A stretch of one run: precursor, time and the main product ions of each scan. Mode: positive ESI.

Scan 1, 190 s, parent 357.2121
M/Z | 123.1142 | 135.1247 | 202.1076 | 210.0173 | 216.1215 | 240.0385 | 250.0195 | 250.1564 | 251.1315 | 279.0522 | 279.1042 | 317.2533 | 321.3897 | 357.2131
intensity | 32 | 17 | 16 | 19 | 58 | 16 | 18 | 66 | 16 | 16 | 16 | 15 | 15 | 100

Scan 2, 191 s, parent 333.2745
M/Z | 109.0706 | 123.0761 | 131.0013 | 145.0444 | 185.1273 | 228.2025 | 262.1589 | 270.1748 | 283.0894 | 313.2048 | 320.1208 | 331.2158 | 331.2595 | 333.2709
intensity | 21 | 15 | 14 | 23 | 16 | 18 | 15 | 16 | 16 | 18 | 20 | 24 | 100 | 97

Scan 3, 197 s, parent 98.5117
M/Z | 77.9985 | 86.0043 | 87.0032 | 96.0089
intensity | 15 | 17 | 100 | 24

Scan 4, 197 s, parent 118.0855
M/Z | 98.9802 | 107.5071 | 118.0834
intensity | 13 | 31 | 100

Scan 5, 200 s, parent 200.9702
M/Z | 98.9749 | 116.9838 | 118.9412 | 134.9969 | 158.9605 | 159.9439 | 176.9743 | 177.0057 | 177.9544 | 178.1130 | 188.1200 | 195.0147 | 195.9665 | 200.9725
intensity | 100 | 93 | 46 | 40 | 44 | 49 | 41 | 44 | 76 | 90 | 54 | 70 | 81 | 77

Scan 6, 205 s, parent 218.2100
M/Z | 100.0232 | 106.0840 | 125.0932 | 132.0046 | 149.0112 | 159.0077 | 173.9840 | 195.0192 | 198.1198 | 199.1191 | 200.1972 | 202.1419 | 216.2152 | 218.2085
intensity | 10 | 7 | 8 | 7 | 8 | 12 | 8 | 26 | 16 | 9 | 17 | 12 | 8 | 100

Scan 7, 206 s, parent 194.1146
M/Z | 95.0838 | 130.9562 | 135.0448 | 148.9879 | 149.0067 | 152.9236 | 156.9599 | 164.9817 | 169.1084 | 169.9712 | 171.9353 | 174.0378 | 192.1309 | 194.1170
intensity | 7 | 7 | 25 | 6 | 9 | 6 | 9 | 7 | 13 | 11 | 8 | 6 | 12 | 100

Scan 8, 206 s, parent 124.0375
M/Z | 90.9501 | 93.0742 | 105.0235 | 113.9617 | 124.0394
intensity | 13 | 11 | 6 | 17 | 100

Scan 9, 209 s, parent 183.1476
M/Z | 82.0285 | 113.9611 | 116.9857 | 131.0843 | 141.9586 | 142.0336 | 143.0775 | 144.0237 | 156.1366 | 157.1401 | 159.9686 | 160.9581 | 181.0919 | 183.1465
intensity | 2 | 4 | 3 | 2 | 13 | 2 | 3 | 2 | 80 | 9 | 10 | 2 | 2 | 100

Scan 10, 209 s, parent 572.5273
M/Z | 130.9997 | 149.0102 | 221.9474 | 410.9903 | 420.9875 | 434.3807 | 440.2217 | 457.4688 | 498.4899 | 506.4861 | 526.5076 | 527.0074 | 531.5071 | 570.1065
intensity | 10 | 12 | 6 | 6 | 6 | 7 | 7 | 6 | 12 | 7 | 100 | 19 | 12 | 7

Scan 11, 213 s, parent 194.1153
M/Z | 100.9667 | 117.9938 | 130.9986 | 135.0438 | 136.0875 | 148.9959 | 150.0509 | 153.9688 | 164.9835 | 170.9384 | 177.1045 | 189.9983 | 192.1251 | 194.1128
intensity | 10 | 9 | 16 | 22 | 11 | 18 | 10 | 13 | 12 | 18 | 10 | 11 | 10 | 100

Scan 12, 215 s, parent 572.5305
M/Z | 131.0002 | 149.0103 | 296.9159 | 321.1339 | 395.4750 | 451.5082 | 469.1900 | 493.0148 | 496.2797 | 507.1226 | 526.5026 | 527.0002 | 543.4929 | 565.9586
intensity | 15 | 10 | 8 | 9 | 13 | 8 | 18 | 8 | 10 | 10 | 100 | 31 | 9 | 20

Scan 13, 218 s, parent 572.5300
M/Z | 129.0967 | 320.0898 | 372.6817 | 386.1259 | 391.1341 | 423.8387 | 526.3988 | 526.5082 | 527.0114 | 530.5091 | 531.4761 | 540.5081 | 545.2480 | 570.0153
intensity | 19 | 12 | 12 | 18 | 12 | 11 | 15 | 100 | 34 | 14 | 13 | 12 | 14 | 11

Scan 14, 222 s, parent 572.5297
M/Z | 130.9984 | 166.0770 | 248.9227 | 263.0800 | 288.0435 | 313.9415 | 315.9810 | 375.0591 | 431.1665 | 518.2700 | 526.5052 | 527.0027 | 531.5001 | 565.9623
intensity | 20 | 14 | 13 | 12 | 12 | 12 | 14 | 13 | 13 | 14 | 100 | 37 | 15 | 18

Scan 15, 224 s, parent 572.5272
M/Z | 95.0130 | 200.0016 | 205.0806 | 234.9946 | 242.9640 | 289.0043 | 339.9460 | 389.9680 | 425.1930 | 445.9410 | 451.4923 | 526.5040 | 527.0016 | 547.0250
intensity | 7 | 7 | 6 | 7 | 9 | 7 | 6 | 8 | 8 | 6 | 7 | 100 | 37 | 7

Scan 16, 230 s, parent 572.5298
M/Z | 106.0791 | 247.0978 | 285.2758 | 318.0923 | 337.1787 | 370.1238 | 389.1373 | 392.1065 | 393.9767 | 395.4814 | 415.0091 | 433.9227 | 526.5099 | 527.0022
intensity | 11 | 11 | 11 | 11 | 12 | 11 | 19 | 12 | 10 | 10 | 10 | 11 | 100 | 44

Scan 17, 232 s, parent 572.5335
M/Z | 131.0026 | 149.0110 | 177.0382 | 202.1126 | 309.9150 | 326.0399 | 337.2090 | 344.9635 | 486.2747 | 498.4848 | 526.5005 | 527.0087 | 547.0073 | 554.1167
intensity | 27 | 15 | 10 | 10 | 9 | 14 | 20 | 9 | 11 | 11 | 100 | 20 | 10 | 11

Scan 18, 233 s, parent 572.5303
M/Z | 90.9745 | 98.9738 | 185.0300 | 220.7873 | 239.9986 | 339.2126 | 364.1100 | 367.2358 | 526.5078 | 527.0003 | 531.9377 | 540.5180 | 553.0184 | 565.9601
intensity | 10 | 10 | 9 | 8 | 8 | 8 | 9 | 9 | 100 | 15 | 8 | 9 | 9 | 11

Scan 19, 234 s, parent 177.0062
M/Z | 91.0548 | 103.0410 | 119.0477 | 131.0042 | 131.9701 | 149.0106 | 155.0334 | 159.0029 | 160.0207 | 165.9998 | 166.9966 | 167.0233 | 172.9538
intensity | 28 | 32 | 100 | 29 | 28 | 96 | 25 | 29 | 32 | 33 | 35 | 48 | 44

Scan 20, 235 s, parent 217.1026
M/Z | 138.0906 | 155.9717 | 158.9252 | 159.0084 | 165.0089 | 165.1235 | 166.1246 | 175.1294 | 188.1999 | 193.1287 | 193.9841 | 199.1533 | 204.1349 | 217.1033
intensity | 12 | 17 | 9 | 7 | 8 | 8 | 8 | 8 | 16 | 11 | 9 | 9 | 8 | 100

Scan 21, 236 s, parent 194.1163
M/Z | 99.9891 | 113.9598 | 116.9610 | 132.9609 | 135.0430 | 150.9927 | 156.0371 | 167.9501 | 170.9426 | 177.0496 | 177.1115 | 187.1164 | 192.1241 | 194.1146
intensity | 7 | 11 | 6 | 9 | 22 | 7 | 8 | 7 | 14 | 9 | 9 | 9 | 11 | 100

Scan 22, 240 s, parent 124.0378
M/Z | 74.9386 | 78.0346 | 83.0596 | 84.9614 | 97.9894 | 107.0584 | 112.9864 | 113.9617 | 124.0384
intensity | 4 | 4 | 4 | 4 | 5 | 3 | 3 | 3 | 100

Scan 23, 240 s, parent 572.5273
M/Z | 126.0303 | 131.0029 | 149.0107 | 249.0263 | 289.0127 | 290.1044 | 306.0109 | 339.2169 | 347.1649 | 460.8791 | 503.2485 | 526.5069 | 558.5898 | 566.9543
intensity | 10 | 15 | 14 | 10 | 11 | 11 | 9 | 14 | 9 | 13 | 10 | 100 | 10 | 12

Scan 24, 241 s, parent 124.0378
M/Z | 80.0510 | 113.9631 | 115.9377 | 124.0380
intensity | 4 | 14 | 4 | 100

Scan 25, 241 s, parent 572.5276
M/Z | 149.0116 | 271.0711 | 365.6601 | 366.1832 | 381.1564 | 454.2071 | 522.0327 | 526.5058 | 527.0115 | 527.5071 | 528.8077 | 531.4954 | 538.2178 | 570.7282
intensity | 16 | 14 | 14 | 14 | 13 | 14 | 12 | 100 | 26 | 13 | 18 | 24 | 13 | 13

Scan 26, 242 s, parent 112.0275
M/Z | 80.0051 | 84.0152 | 88.0218 | 90.0165 | 91.0139 | 93.0192 | 97.0103 | 98.0150 | 98.0313 | 99.0229 | 103.0219 | 107.0235 | 109.0287 | 112.0278
intensity | 18 | 29 | 10 | 13 | 14 | 21 | 11 | 15 | 10 | 16 | 13 | 14 | 13 | 100

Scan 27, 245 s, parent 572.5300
M/Z | 86.1001 | 149.0107 | 234.9601 | 321.9214 | 332.1138 | 337.1276 | 342.9917 | 526.5040 | 527.0197 | 527.5016 | 535.4850 | 539.5018 | 549.1738 | 570.3063
intensity | 14 | 33 | 14 | 20 | 24 | 15 | 14 | 100 | 42 | 15 | 14 | 14 | 16 | 24

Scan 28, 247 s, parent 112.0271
M/Z | 79.0168 | 79.9991 | 81.0083 | 84.0109 | 88.9987 | 93.0189 | 97.0071 | 97.0211 | 107.0106 | 109.0364 | 110.0276 | 112.0271
intensity | 6 | 7 | 8 | 9 | 8 | 26 | 6 | 6 | 8 | 10 | 8 | 100

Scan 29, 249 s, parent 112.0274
M/Z | 89.0161 | 93.0199 | 99.0200 | 101.0231 | 112.0273
intensity | 17 | 16 | 19 | 12 | 100

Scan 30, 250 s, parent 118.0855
M/Z | 75.0242 | 98.0170 | 112.9776 | 118.0845
intensity | 7 | 5 | 5 | 100

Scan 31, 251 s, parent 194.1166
M/Z | 89.0591 | 116.0636 | 120.0766 | 125.0300 | 135.0446 | 148.9829 | 149.0138 | 152.9324 | 164.9796 | 174.9759 | 182.1098 | 194.1149
intensity | 8 | 6 | 8 | 9 | 23 | 7 | 7 | 4 | 6 | 8 | 9 | 100

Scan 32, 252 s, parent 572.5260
M/Z | 256.9095 | 279.1295 | 280.2358 | 313.9430 | 328.6724 | 339.2200 | 394.0329 | 404.4874 | 426.8939 | 526.5102 | 527.0192 | 532.1682 | 540.0258 | 541.1586
intensity | 12 | 11 | 12 | 11 | 13 | 12 | 14 | 12 | 12 | 100 | 27 | 12 | 13 | 12

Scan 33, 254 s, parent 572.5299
M/Z | 131.0001 | 140.9938 | 164.9830 | 285.2643 | 301.0956 | 339.2047 | 355.2082 | 526.5042 | 527.0157 | 532.0109 | 538.5081 | 547.0076 | 554.0233 | 569.2059
intensity | 23 | 21 | 15 | 20 | 13 | 19 | 12 | 100 | 21 | 25 | 14 | 14 | 12 | 12

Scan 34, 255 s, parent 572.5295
M/Z | 115.9561 | 131.0010 | 149.0114 | 230.9938 | 318.9326 | 385.1042 | 510.8604 | 515.7492 | 526.5043 | 527.0037 | 527.5098 | 534.1539 | 540.9974 | 565.9586
intensity | 6 | 10 | 13 | 7 | 8 | 7 | 7 | 8 | 100 | 13 | 7 | 7 | 8 | 9

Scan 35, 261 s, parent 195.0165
M/Z | 111.9804 | 131.0061 | 135.0413 | 149.0110 | 150.9691 | 152.1517 | 153.9605 | 154.9658 | 155.9609 | 155.9762 | 173.9813 | 176.9434 | 177.0104 | 178.1169
intensity | 27 | 23 | 100 | 16 | 12 | 15 | 17 | 10 | 18 | 12 | 12 | 10 | 15 | 12

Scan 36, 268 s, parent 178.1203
M/Z | 74.9333 | 119.0308 | 127.9621 | 133.0252 | 149.0100 | 159.0045 | 163.9571 | 178.1231
intensity | 12 | 10 | 9 | 11 | 36 | 11 | 5 | 100

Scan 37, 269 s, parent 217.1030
M/Z | 81.0710 | 130.9994 | 134.9917 | 135.1136 | 154.8965 | 165.9668 | 170.1039 | 176.9684 | 180.9273 | 193.1338 | 195.8356 | 202.1425 | 203.1396 | 217.1048
intensity | 9 | 7 | 8 | 8 | 12 | 12 | 12 | 8 | 8 | 9 | 13 | 14 | 7 | 100

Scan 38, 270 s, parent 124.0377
M/Z | 84.9552 | 97.0753 | 99.9447 | 105.0473 | 113.9595 | 124.0375
intensity | 3 | 3 | 3 | 3 | 6 | 100

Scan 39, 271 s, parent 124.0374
M/Z | 80.0469 | 113.9619 | 122.0157 | 124.0379
intensity | 5 | 7 | 5 | 100

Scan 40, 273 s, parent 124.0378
M/Z | 106.0249 | 124.0367
intensity | 2 | 100

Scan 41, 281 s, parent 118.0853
M/Z | 97.9942 | 98.0176 | 98.9755 | 105.0511 | 105.8947 | 108.0157 | 118.0846
intensity | 6 | 9 | 10 | 6 | 4 | 15 | 100

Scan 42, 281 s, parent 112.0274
M/Z | 82.9808 | 87.0051 | 88.0021 | 93.0194 | 96.9758 | 97.1064 | 98.9849 | 103.0197 | 107.0136 | 112.0266
intensity | 7 | 9 | 15 | 19 | 7 | 4 | 7 | 9 | 12 | 100

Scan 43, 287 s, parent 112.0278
M/Z | 88.9511 | 89.9981 | 93.0183 | 97.0111 | 99.0205 | 100.9420 | 101.0218 | 102.0261 | 107.0233 | 112.0270
intensity | 4 | 8 | 10 | 14 | 6 | 13 | 6 | 8 | 5 | 100

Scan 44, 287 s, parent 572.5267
M/Z | 100.9874 | 193.1468 | 227.9217 | 256.9807 | 397.4800 | 413.0740 | 425.9718 | 442.4672 | 489.9850 | 492.7145 | 526.5009 | 527.0248 | 527.9761 | 537.2181
intensity | 12 | 10 | 13 | 10 | 12 | 12 | 14 | 12 | 12 | 16 | 100 | 30 | 13 | 13

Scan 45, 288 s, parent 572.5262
M/Z | 115.0469 | 119.9532 | 190.0335 | 316.0778 | 320.9160 | 351.0831 | 418.4651 | 433.4799 | 488.0934 | 526.5051 | 527.0025 | 527.5103 | 539.2870 | 565.9585
intensity | 19 | 13 | 13 | 13 | 14 | 15 | 14 | 15 | 14 | 100 | 30 | 18 | 14 | 23

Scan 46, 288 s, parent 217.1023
M/Z | 98.9816 | 131.0063 | 151.9365 | 155.9761 | 158.0086 | 179.0688 | 182.0742 | 192.9805 | 202.1378 | 203.1405 | 205.0085 | 209.0800 | 211.9800 | 217.1029
intensity | 16 | 17 | 10 | 19 | 12 | 13 | 15 | 19 | 12 | 23 | 18 | 10 | 10 | 100

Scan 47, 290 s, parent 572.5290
M/Z | 130.9998 | 179.9700 | 256.9599 | 294.7873 | 337.2050 | 372.0672 | 463.1228 | 468.9064 | 469.1776 | 526.5049 | 527.0037 | 528.4935 | 531.4459 | 555.3045
intensity | 21 | 19 | 14 | 15 | 17 | 16 | 22 | 16 | 18 | 100 | 43 | 15 | 15 | 14

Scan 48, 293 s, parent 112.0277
M/Z | 75.0140 | 75.0464 | 79.0205 | 84.0132 | 93.0196 | 97.0060 | 98.0079 | 100.0133 | 102.0100 | 106.0231 | 107.0228 | 112.0277
intensity | 16 | 5 | 8 | 8 | 21 | 8 | 6 | 7 | 6 | 6 | 6 | 100

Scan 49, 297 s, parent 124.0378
M/Z | 80.0423 | 97.0180 | 109.9386 | 112.9928 | 124.0375
intensity | 6 | 7 | 4 | 4 | 100

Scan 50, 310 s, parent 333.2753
M/Z | 135.1182 | 213.0797 | 215.9649 | 237.2113 | 254.9801 | 260.0424 | 303.9945 | 310.9141 | 313.2202 | 319.2764 | 331.1660 | 331.2134 | 331.2593 | 333.2726
intensity | 11 | 15 | 11 | 11 | 24 | 11 | 16 | 13 | 13 | 11 | 13 | 13 | 22 | 100

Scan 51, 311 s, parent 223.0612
M/Z | 85.0750 | 127.0026 | 139.9981 | 149.0229 | 150.0240 | 165.0571 | 168.9730 | 178.9937 | 188.0923 | 207.0320 | 209.0065 | 210.0159 | 215.1721 | 223.0636
intensity | 10 | 10 | 17 | 9 | 10 | 14 | 10 | 9 | 8 | 21 | 22 | 15 | 16 | 100

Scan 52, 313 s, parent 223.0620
M/Z | 135.1119 | 160.9821 | 165.1616 | 176.9755 | 178.9111 | 182.9469 | 186.0284 | 187.1145 | 189.1324 | 190.9957 | 199.9915 | 207.0343 | 209.0191 | 223.0611
intensity | 9 | 8 | 7 | 7 | 9 | 13 | 10 | 10 | 12 | 16 | 7 | 25 | 8 | 100

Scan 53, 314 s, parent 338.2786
M/Z | 131.0053 | 135.0072 | 154.1300 | 166.1343 | 194.1599 | 201.0187 | 202.0108 | 210.8847 | 226.1554 | 227.0831 | 291.1374 | 326.0026 | 331.1619 | 338.2802
intensity | 4 | 4 | 4 | 6 | 3 | 3 | 3 | 3 | 34 | 3 | 4 | 4 | 3 | 100

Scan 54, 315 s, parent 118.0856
M/Z | 98.0108 | 112.9847 | 118.0844
intensity | 6 | 6 | 100

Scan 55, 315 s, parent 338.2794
M/Z | 131.0020 | 149.9626 | 166.1282 | 167.1378 | 178.1308 | 198.1216 | 209.0143 | 211.0977 | 226.1507 | 253.0663 | 303.1189 | 316.6816 | 326.7475 | 338.2773
intensity | 3 | 3 | 2 | 3 | 2 | 2 | 3 | 2 | 10 | 2 | 3 | 2 | 2 | 100

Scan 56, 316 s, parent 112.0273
M/Z | 88.0047 | 93.0199 | 97.0079 | 99.0200 | 100.9935 | 107.0112 | 107.0233 | 112.0282
intensity | 8 | 20 | 8 | 18 | 10 | 10 | 8 | 100

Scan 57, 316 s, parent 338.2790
M/Z | 113.0406 | 124.0385 | 137.1048 | 145.9497 | 147.0296 | 187.0281 | 208.1412 | 221.0336 | 226.1541 | 227.1544 | 244.9889 | 311.1983 | 322.6917 | 338.2787
intensity | 3 | 3 | 5 | 4 | 3 | 3 | 3 | 4 | 12 | 3 | 3 | 4 | 4 | 100

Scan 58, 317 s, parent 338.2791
M/Z | 149.0082 | 153.1116 | 184.0472 | 211.0862 | 221.1467 | 226.1509 | 242.0522 | 259.9799 | 273.2499 | 277.0125 | 334.1409 | 335.1618 | 336.2213 | 338.2789
intensity | 4 | 4 | 4 | 6 | 4 | 17 | 5 | 4 | 4 | 5 | 4 | 5 | 6 | 100

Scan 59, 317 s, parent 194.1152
M/Z | 89.0627 | 99.9849 | 110.9724 | 131.0033 | 133.0850 | 135.0045 | 135.0408 | 135.1189 | 136.0348 | 137.0165 | 153.9440 | 169.9454 | 170.9441 | 194.1144
intensity | 6 | 9 | 6 | 23 | 8 | 7 | 42 | 10 | 8 | 11 | 7 | 13 | 11 | 100

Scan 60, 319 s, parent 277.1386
M/Z | 112.0321 | 182.0094 | 184.8821 | 184.9460 | 209.0257 | 215.9923 | 230.1369 | 234.9526 | 248.1660 | 253.0431 | 261.0294 | 267.0718 | 275.1495 | 277.1391
intensity | 10 | 8 | 8 | 10 | 10 | 8 | 16 | 11 | 9 | 13 | 11 | 10 | 9 | 100

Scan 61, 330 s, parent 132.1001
M/Z | 86.0965 | 111.0222 | 112.0256 | 113.9620 | 119.8498 | 132.0997
intensity | 100 | 12 | 4 | 14 | 5 | 52

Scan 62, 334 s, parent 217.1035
M/Z | 97.9909 | 140.0012 | 151.9373 | 177.0060 | 186.9890 | 193.9966 | 194.9831 | 200.9304 | 205.0184 | 207.1279 | 214.1503 | 217.1016
intensity | 8 | 13 | 7 | 29 | 6 | 8 | 12 | 7 | 12 | 8 | 16 | 100

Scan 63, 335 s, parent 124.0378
M/Z | 80.0476 | 84.9586 | 115.9612 | 122.0108 | 124.0374
intensity | 3 | 7 | 2 | 4 | 100

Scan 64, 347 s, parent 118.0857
M/Z | 98.0201 | 104.9393 | 107.0372 | 115.0274 | 118.0845
intensity | 9 | 7 | 6 | 10 | 100

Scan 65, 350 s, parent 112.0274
M/Z | 84.0158 | 88.0062 | 89.0027 | 90.0118 | 97.0110 | 97.0303 | 98.0180 | 99.0177 | 109.0208 | 112.0276
intensity | 15 | 14 | 11 | 14 | 28 | 11 | 32 | 12 | 13 | 100

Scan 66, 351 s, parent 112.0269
M/Z | 88.0232 | 89.0035 | 90.0000 | 93.0189 | 97.0073 | 99.0043 | 99.0209 | 106.0174 | 107.0920 | 110.0329 | 112.0292
intensity | 18 | 8 | 8 | 20 | 29 | 11 | 22 | 9 | 7 | 15 | 100

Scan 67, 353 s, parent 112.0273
M/Z | 85.0643 | 88.0054 | 93.0196 | 97.0073 | 97.0270 | 99.0186 | 100.0128 | 100.9394 | 106.0128 | 107.0210 | 109.0190 | 112.0284
intensity | 5 | 6 | 24 | 8 | 12 | 12 | 20 | 6 | 10 | 4 | 10 | 100

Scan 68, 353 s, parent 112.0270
M/Z | 75.0107 | 79.9975 | 89.0013 | 93.0188 | 97.0241 | 98.0081 | 99.0202 | 99.0539 | 106.0113 | 107.0202 | 112.0270
intensity | 30 | 10 | 8 | 18 | 11 | 10 | 17 | 4 | 3 | 7 | 100

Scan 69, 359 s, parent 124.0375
M/Z | 84.9581 | 103.0229 | 112.0273 | 113.9470 | 113.9657 | 121.0333 | 124.0378
intensity | 6 | 5 | 6 | 4 | 6 | 5 | 100

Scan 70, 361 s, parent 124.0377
M/Z | 113.9612 | 115.9398 | 122.0365 | 124.0378
intensity | 3 | 4 | 4 | 100

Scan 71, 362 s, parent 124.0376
M/Z | 90.9457 | 100.9417 | 124.0377
intensity | 3 | 3 | 100

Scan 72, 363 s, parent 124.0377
M/Z | 80.0475 | 113.9672 | 114.9653 | 124.0379
intensity | 2 | 3 | 3 | 100

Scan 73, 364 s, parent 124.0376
M/Z | 80.0483 | 84.9606 | 114.9705 | 124.0384
intensity | 4 | 4 | 3 | 100

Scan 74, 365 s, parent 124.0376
M/Z | 81.9331 | 100.0072 | 112.0149 | 113.9619 | 124.0380
intensity | 4 | 5 | 5 | 4 | 100

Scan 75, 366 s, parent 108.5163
M/Z | 87.0035 | 89.0085 | 96.0083 | 105.0259
intensity | 100 | 80 | 71 | 83

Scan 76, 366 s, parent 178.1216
M/Z | 103.9435 | 119.0495 | 125.0188 | 130.9986 | 133.0616 | 146.0220 | 148.8072 | 149.0126 | 153.9757 | 159.0026 | 167.0261 | 169.0204 | 174.9260 | 178.1195
intensity | 9 | 29 | 9 | 14 | 10 | 12 | 9 | 40 | 11 | 9 | 21 | 15 | 14 | 100

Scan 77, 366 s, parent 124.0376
M/Z | 79.9618 | 91.0304 | 100.9414 | 112.0324 | 115.9605 | 122.0356 | 124.0381
intensity | 6 | 3 | 4 | 4 | 4 | 4 | 100

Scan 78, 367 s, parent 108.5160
M/Z | 87.0052 | 95.0084 | 106.0148
intensity | 100 | 42 | 13

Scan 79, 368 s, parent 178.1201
M/Z | 74.9281 | 98.9711 | 119.0436 | 130.9980 | 132.0004 | 137.0188 | 141.0460 | 149.0123 | 162.9570 | 167.0159 | 168.0964 | 169.0293 | 178.1239
intensity | 4 | 4 | 7 | 22 | 8 | 8 | 6 | 16 | 10 | 27 | 5 | 10 | 100

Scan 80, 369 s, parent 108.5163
M/Z | 82.9946 | 87.0044 | 96.0100 | 104.9835 | 105.0304
intensity | 22 | 100 | 14 | 11 | 20

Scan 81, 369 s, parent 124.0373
M/Z | 78.0329 | 97.0772 | 99.9479 | 113.9625 | 124.0378
intensity | 7 | 6 | 7 | 4 | 100

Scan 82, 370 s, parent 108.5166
M/Z | 87.0031 | 96.0077
intensity | 54 | 100

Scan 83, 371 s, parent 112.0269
M/Z | 79.0195 | 88.0228 | 89.0034 | 91.0005 | 93.0189 | 97.0084 | 98.0058 | 99.0184 | 103.0274 | 106.0166 | 106.0344 | 108.0234 | 110.0156 | 112.0260
intensity | 11 | 11 | 20 | 10 | 11 | 10 | 16 | 35 | 10 | 10 | 10 | 11 | 10 | 100

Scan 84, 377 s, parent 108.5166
M/Z | 77.9986 | 87.0039
intensity | 80 | 100

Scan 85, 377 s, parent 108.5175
M/Z | 84.0116 | 87.0068 | 94.0132 | 96.0158
intensity | 41 | 71 | 56 | 100

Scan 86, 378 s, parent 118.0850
M/Z | 98.9870 | 118.0866
intensity | 15 | 100

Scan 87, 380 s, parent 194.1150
M/Z | 110.9757 | 111.0773 | 121.0104 | 131.9503 | 135.0395 | 136.0527 | 152.9717 | 167.0186 | 167.0430 | 167.0686 | 168.0786 | 183.9191 | 184.9915 | 194.1163
intensity | 5 | 6 | 7 | 5 | 20 | 11 | 4 | 5 | 8 | 24 | 6 | 7 | 12 | 100

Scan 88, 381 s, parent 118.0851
M/Z | 98.0200 | 114.0215 | 115.9660 | 118.0843
intensity | 7 | 9 | 8 | 100

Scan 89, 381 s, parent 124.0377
M/Z | 80.0504 | 124.0395
intensity | 4 | 100

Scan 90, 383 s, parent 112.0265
M/Z | 88.0056 | 88.0215 | 89.0022 | 90.0136 | 93.0193 | 97.0097 | 98.0097 | 100.0143 | 106.9606 | 109.0192 | 110.0126 | 112.0268
intensity | 9 | 14 | 14 | 10 | 30 | 49 | 15 | 8 | 6 | 19 | 9 | 100

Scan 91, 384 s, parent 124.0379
M/Z | 80.0481 | 113.9476 | 115.9646 | 124.0369
intensity | 7 | 4 | 5 | 100

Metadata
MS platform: maXis
Run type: blank
Dataset: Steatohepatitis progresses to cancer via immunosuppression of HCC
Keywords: HCC, NAFLD, NASH
